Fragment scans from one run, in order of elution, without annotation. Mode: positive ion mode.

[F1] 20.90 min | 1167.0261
<pre>
616.496[17]
615.495[13]
575.520[100]
574.518[98]
</pre>

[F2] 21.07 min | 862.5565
<pre>
649.514[11]
236.029[100]
184.074[8]
134.982[46]
124.037[6]
</pre>

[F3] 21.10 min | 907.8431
<pre>
589.566[31]
325.321[40]
308.295[100]
307.311[40]
</pre>

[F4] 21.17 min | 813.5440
<pre>
237.033[5]
236.029[29]
185.077[7]
184.073[100]
134.982[15]
125.000[4]
86.097[9]
</pre>

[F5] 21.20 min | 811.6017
<pre>
628.534[13]
606.552[6]
184.073[100]
146.982[17]
125.000[5]
86.097[12]
</pre>

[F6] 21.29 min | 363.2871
<pre>
363.287[54]
158.964[37]
90.977[100]
</pre>

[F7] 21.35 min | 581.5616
<pre>
563.554[10]
325.321[26]
308.295[100]
307.310[28]
299.306[29]
282.279[96]
281.295[30]
</pre>

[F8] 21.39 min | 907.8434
<pre>
589.566[31]
325.321[41]
308.295[100]
307.311[43]
</pre>

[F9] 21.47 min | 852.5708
<pre>
784.581[38]
725.505[46]
601.515[65]
579.533[34]
571.494[4]
441.233[6]
266.990[4]
184.074[5]
146.982[100]
86.097[29]
</pre>

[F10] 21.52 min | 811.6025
<pre>
752.527[4]
628.537[14]
606.556[7]
184.073[100]
146.982[28]
125.000[6]
86.097[16]
</pre>

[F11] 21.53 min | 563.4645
<pre>
441.514[10]
394.431[11]
308.295[100]
307.310[11]
282.279[70]
109.102[9]
75.107[8]
</pre>

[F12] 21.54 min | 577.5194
<pre>
577.515[85]
135.117[27]
123.117[22]
121.101[33]
109.101[47]
97.102[53]
95.086[100]
85.102[36]
83.086[59]
81.071[72]
</pre>

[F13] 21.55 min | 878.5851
<pre>
810.601[42]
751.519[42]
627.532[74]
605.552[26]
252.004[14]
226.951[4]
146.982[100]
97.102[4]
86.097[19]
</pre>

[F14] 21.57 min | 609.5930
<pre>
591.581[10]
327.337[27]
325.321[28]
310.310[100]
309.326[28]
308.294[92]
307.311[27]
282.279[5]
</pre>

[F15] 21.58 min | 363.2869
<pre>
363.287[60]
321.240[5]
226.951[4]
158.964[49]
90.977[100]
</pre>

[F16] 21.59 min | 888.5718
<pre>
675.531[10]
236.029[100]
226.952[4]
134.982[51]
124.037[4]
</pre>

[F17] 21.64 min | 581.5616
<pre>
563.550[10]
325.321[21]
308.294[90]
307.310[23]
299.305[28]
282.279[100]
281.295[30]
</pre>

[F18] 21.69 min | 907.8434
<pre>
589.566[30]
325.321[44]
308.295[100]
307.311[41]
</pre>

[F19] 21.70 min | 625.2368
<pre>
589.566[19]
325.321[42]
308.294[100]
307.310[39]
</pre>

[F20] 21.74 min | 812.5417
<pre>
236.029[48]
200.952[7]
185.076[7]
184.073[100]
146.982[6]
134.982[23]
86.097[8]
</pre>

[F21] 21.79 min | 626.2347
<pre>
590.570[14]
589.567[10]
326.325[15]
325.321[37]
309.298[39]
308.293[100]
307.311[36]
</pre>

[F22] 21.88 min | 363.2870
<pre>
363.287[56]
158.964[41]
90.977[100]
89.060[4]
</pre>

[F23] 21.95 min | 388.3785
<pre>
314.740[5]
195.125[6]
195.036[53]
177.112[20]
133.086[70]
116.968[95]
89.060[100]
86.115[5]
</pre>

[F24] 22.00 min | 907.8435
<pre>
589.567[33]
325.321[45]
308.295[100]
307.311[46]
</pre>

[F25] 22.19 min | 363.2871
<pre>
363.287[59]
321.240[4]
226.951[4]
158.964[46]
90.977[100]
</pre>

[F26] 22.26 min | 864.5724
<pre>
651.530[9]
629.553[5]
236.029[100]
184.073[11]
134.982[47]
</pre>

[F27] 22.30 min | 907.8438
<pre>
589.566[31]
325.321[44]
308.294[100]
307.310[41]
</pre>

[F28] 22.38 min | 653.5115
<pre>
653.511[100]
617.596[10]
383.257[3]
353.352[10]
336.325[32]
335.342[9]
327.228[3]
325.321[7]
308.296[28]
307.310[8]
</pre>

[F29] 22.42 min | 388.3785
<pre>
195.036[70]
177.112[7]
160.878[5]
133.086[58]
116.968[100]
93.090[4]
92.110[4]
89.060[96]
</pre>

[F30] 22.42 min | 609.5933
<pre>
591.582[11]
327.337[26]
325.321[28]
310.310[99]
309.326[27]
308.294[100]
307.310[28]
</pre>

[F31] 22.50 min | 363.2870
<pre>
363.287[55]
226.952[4]
158.964[45]
90.977[100]
</pre>

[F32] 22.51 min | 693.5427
<pre>
693.540[100]
675.673[16]
411.431[31]
384.327[7]
381.384[25]
226.951[19]
216.923[20]
200.952[9]
100.113[15]
90.977[10]
</pre>

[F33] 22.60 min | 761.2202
<pre>
361.024[8]
360.028[10]
301.060[13]
300.062[15]
299.061[17]
239.095[7]
226.951[8]
184.073[100]
167.055[15]
91.058[17]
</pre>

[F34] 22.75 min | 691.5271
<pre>
691.520[100]
579.357[4]
565.343[4]
453.215[8]
407.254[3]
384.323[10]
351.228[11]
341.304[7]
327.078[14]
92.104[4]
</pre>

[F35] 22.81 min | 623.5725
<pre>
605.559[21]
587.549[8]
341.316[20]
325.321[30]
324.325[5]
324.290[70]
323.306[44]
308.294[100]
307.311[26]
306.277[16]
</pre>

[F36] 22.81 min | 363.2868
<pre>
363.286[49]
226.951[4]
158.964[39]
90.977[100]
</pre>

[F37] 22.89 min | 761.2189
<pre>
301.061[12]
300.061[11]
299.061[16]
239.095[8]
226.952[13]
216.923[9]
184.073[100]
167.055[16]
91.058[11]
86.097[9]
</pre>

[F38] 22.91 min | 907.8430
<pre>
589.566[31]
325.321[39]
308.295[100]
307.311[38]
</pre>

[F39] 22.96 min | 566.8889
<pre>
328.341[17]
311.313[94]
310.307[82]
309.326[18]
299.306[15]
283.282[88]
282.277[100]
281.295[19]
226.951[32]
158.964[19]
</pre>

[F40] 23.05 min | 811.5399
<pre>
617.512[30]
217.018[100]
206.019[5]
184.073[40]
</pre>

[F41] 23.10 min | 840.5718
<pre>
236.029[100]
184.074[21]
134.982[46]
</pre>

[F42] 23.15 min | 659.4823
<pre>
591.496[100]
386.341[4]
359.313[7]
313.274[4]
105.070[7]
90.977[14]
</pre>

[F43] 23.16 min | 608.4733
<pre>
336.927[5]
326.325[21]
325.321[11]
310.312[4]
309.298[63]
308.291[65]
307.311[21]
200.952[100]
133.086[13]
89.060[20]
</pre>

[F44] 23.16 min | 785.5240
<pre>
591.495[16]
217.018[100]
184.073[32]
</pre>

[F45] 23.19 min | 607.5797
<pre>
589.566[7]
325.321[31]
324.289[7]
310.310[10]
308.294[100]
307.311[26]
265.252[5]
247.241[4]
</pre>

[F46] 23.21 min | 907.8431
<pre>
589.567[28]
325.321[42]
308.295[100]
307.311[43]
</pre>

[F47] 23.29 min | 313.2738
<pre>
313.273[100]
257.248[13]
123.117[9]
109.101[18]
103.076[5]
97.102[11]
95.086[36]
85.102[32]
83.086[18]
81.071[20]
</pre>

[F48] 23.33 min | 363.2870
<pre>
363.286[52]
226.951[4]
158.964[41]
90.977[100]
</pre>

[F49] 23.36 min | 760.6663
<pre>
384.325[11]
301.059[8]
299.061[15]
226.951[22]
216.923[14]
195.036[10]
184.073[100]
167.055[8]
116.968[9]
86.097[9]
</pre>

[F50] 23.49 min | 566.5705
<pre>
328.319[10]
311.313[4]
310.310[66]
300.289[17]
282.279[100]
226.951[9]
158.964[6]
</pre>

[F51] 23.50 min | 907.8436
<pre>
589.567[32]
325.321[47]
308.295[100]
307.311[42]
</pre>

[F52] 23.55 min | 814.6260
<pre>
814.624[21]
185.077[12]
184.073[100]
125.000[7]
86.097[9]
</pre>

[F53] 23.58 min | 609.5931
<pre>
591.582[11]
327.336[27]
325.321[30]
310.310[100]
309.326[28]
308.294[93]
307.311[29]
</pre>

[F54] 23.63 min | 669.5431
<pre>
386.341[100]
105.070[63]
</pre>

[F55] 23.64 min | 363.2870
<pre>
363.287[54]
226.950[4]
158.964[45]
90.977[100]
</pre>

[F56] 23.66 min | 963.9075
<pre>
663.552[12]
662.546[11]
645.629[76]
381.384[100]
364.357[23]
100.113[33]
</pre>

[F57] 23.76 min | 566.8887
<pre>
328.320[12]
311.313[5]
310.310[71]
300.289[19]
283.282[5]
282.279[100]
</pre>

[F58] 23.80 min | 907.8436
<pre>
589.566[35]
325.321[43]
308.295[100]
307.311[45]
</pre>

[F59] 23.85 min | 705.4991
<pre>
579.359[96]
453.217[90]
385.327[8]
327.078[100]
259.044[6]
226.952[7]
200.787[7]
133.086[7]
90.977[6]
85.102[29]
</pre>

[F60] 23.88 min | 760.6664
<pre>
384.326[10]
299.062[8]
226.952[33]
216.923[18]
195.036[35]
184.073[100]
167.055[8]
158.964[10]
116.968[33]
86.097[12]
</pre>

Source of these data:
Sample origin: Homo sapiens
Instrument: Exactive (Thermo Scientific)
Study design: Human hepatoma HepG2 cells were treated with palmitate to model lipotoxicity and selective insulin resistance. Lipid profiles of untreated and palmitate-treated cells were compared by LC-MS lipidomics.
Run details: extract: chloroform/methanol; treatment: palmitate; strain: HepG2; material: hepatoma cells
Title: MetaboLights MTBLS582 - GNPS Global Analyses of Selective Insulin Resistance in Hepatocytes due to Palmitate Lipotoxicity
